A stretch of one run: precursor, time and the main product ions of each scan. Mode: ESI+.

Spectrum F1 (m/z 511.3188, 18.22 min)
371.2615:999 303.0419:662 302.0798:543 486.0382:517 420.2356:472 351.0876:461 469.2543:453 493.1686:392 495.4174:387 491.4536:361 500.7664:358 492.8595:336 430.2718:335 150.0217:312 474.0855:309 509.3089:298 454.3066:297 327.2110:290 432.0448:277 482.7762:247 419.1718:244 306.1158:243

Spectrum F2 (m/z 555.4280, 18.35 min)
511.1860:999 512.2333:922 449.1667:795 456.1378:621 532.2837:547 534.6528:488 536.4925:479 493.1534:448 535.5820:423 455.2938:406 544.9166:405 537.1616:396 467.2062:388 497.0414:383 423.1664:381 494.9805:372 479.4246:370 532.7112:361 536.0637:325 534.4180:324 545.0839:278 221.0945:277

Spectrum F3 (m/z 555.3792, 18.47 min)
511.2407:999 537.2870:290 512.2144:211 493.2185:201 449.2710:174 455.2104:165 526.1702:164 536.1964:161 532.0463:156 514.1185:148 532.9401:139 496.0020:138 467.2053:135 512.8445:133 491.0866:126 335.0219:124 545.1548:119 528.7966:118 497.3098:113 496.9809:113 456.2157:111 535.8292:103

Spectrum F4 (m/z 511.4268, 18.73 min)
483.7675:999 467.2068:905 492.2360:847 486.6962:696 492.8395:637 486.0534:581 464.8001:536 455.9603:519 494.4195:500 494.1073:495 487.6668:488 503.6973:478 453.2884:463 504.8400:463 478.1857:458 499.3030:444 502.8970:432 509.0805:418 491.0681:407 466.0254:383 491.4060:374 429.2158:350

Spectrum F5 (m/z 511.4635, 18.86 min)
493.1699:999 467.2493:669 492.7964:615 487.7408:567 423.2478:559 494.4135:448 322.9468:422 353.2639:395 384.9813:374 509.7455:368 509.2902:340 491.5333:327 492.1790:308 481.2971:298 484.5148:298 302.9282:291 448.0174:289 483.6551:285 503.5243:285 503.2082:275 507.3565:274 465.8088:272

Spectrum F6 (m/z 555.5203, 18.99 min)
511.2502:999 527.7340:477 433.2343:464 535.9232:425 493.3809:407 508.8331:388 468.9062:335 542.4606:329 510.5482:327 532.3628:312 536.3223:304 552.7532:302 537.1544:297 521.3656:237 531.2908:233 531.6995:230 535.0266:224 493.7428:218 473.9598:215 423.0649:210 533.3658:203 539.7413:196

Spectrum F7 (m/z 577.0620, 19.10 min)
239.0522:999 503.7754:969 445.1020:933 539.4907:923 473.2743:870 533.3824:867 464.3981:857 177.0786:792 573.8660:780 537.6471:778 383.0010:719 362.6656:704 529.5221:697 534.2717:629 357.0851:622 313.0218:574 283.1604:525 540.8348:519 545.7416:502 559.0847:440 170.8661:439 554.4279:399

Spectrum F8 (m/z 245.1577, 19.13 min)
120.0353:999 203.8880:592 197.2094:591 217.0312:558 214.9324:427 209.1729:367 243.1780:339 216.1533:330 215.1137:328 161.0376:291 235.0786:277 186.1452:263 218.0841:259 222.9849:258 172.9435:241 162.9902:240 177.0844:232 121.1640:214 225.1685:201 147.0531:186 227.0537:182 204.9915:151

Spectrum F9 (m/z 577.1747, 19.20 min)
563.8676:999 436.1469:886 284.8662:828 550.8272:826 339.0965:708 313.0931:681 188.9905:646 528.2447:628 265.1992:599 560.8080:595 514.1313:547 251.1103:490 489.2513:431 224.8969:421 573.8895:374 520.4905:374 243.9280:369 340.1467:369 295.2094:357 247.1408:342 235.0842:339 283.1469:335

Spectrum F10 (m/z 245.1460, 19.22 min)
120.0542:999 217.0498:593 215.0699:307 225.0469:286 173.0210:269 227.0216:202 172.1389:183 189.0976:179 216.0677:156 215.8384:139 201.1674:117 199.1785:112 203.9692:106 144.0338:91 160.8969:90 131.1154:88 215.2284:84 187.0213:80 175.1321:72 209.0531:71 219.9273:66 221.8737:66

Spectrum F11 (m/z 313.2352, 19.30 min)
109.0574:999 257.1105:515 285.7731:444 257.3144:401 295.0564:332 177.1335:316 237.1895:303 253.0119:274 145.1721:216 238.2216:207 280.2406:199 294.2407:179 256.1781:178 124.9286:147 103.0658:145 295.8689:140 214.2092:134 293.1534:133 246.3051:132 287.7867:129 171.0837:123 271.0095:123

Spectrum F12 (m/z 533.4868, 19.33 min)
295.1591:999 215.1296:755 251.0891:424 489.1316:362 514.7046:357 401.1606:325 521.9286:305 188.8830:295 445.2620:293 508.8999:281 399.9906:278 353.1469:278 177.1146:273 327.1720:249 492.3973:240 265.1471:231 275.1812:223 383.1835:222 319.8049:222 471.2097:208 221.0730:208 513.7313:179

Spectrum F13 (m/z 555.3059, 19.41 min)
511.1451:999 514.9923:740 533.5546:632 475.2407:523 552.7280:438 495.3987:416 426.2764:402 449.0535:400 534.1418:384 234.9906:376 503.9977:366 491.5534:361 494.0845:359 524.9907:336 536.7440:333 526.6838:332 493.2098:328 535.9331:322 536.2349:289 409.2739:286 455.2101:285 526.4638:280

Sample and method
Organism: Fungi
Instrument: amaZon X
Preparation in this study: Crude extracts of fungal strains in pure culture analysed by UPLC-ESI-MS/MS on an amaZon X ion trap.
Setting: root endosphere isolate
Method: UPLC-ESI-MS/MS, amaZon X
Material: crude extract of pure fungal culture
Study: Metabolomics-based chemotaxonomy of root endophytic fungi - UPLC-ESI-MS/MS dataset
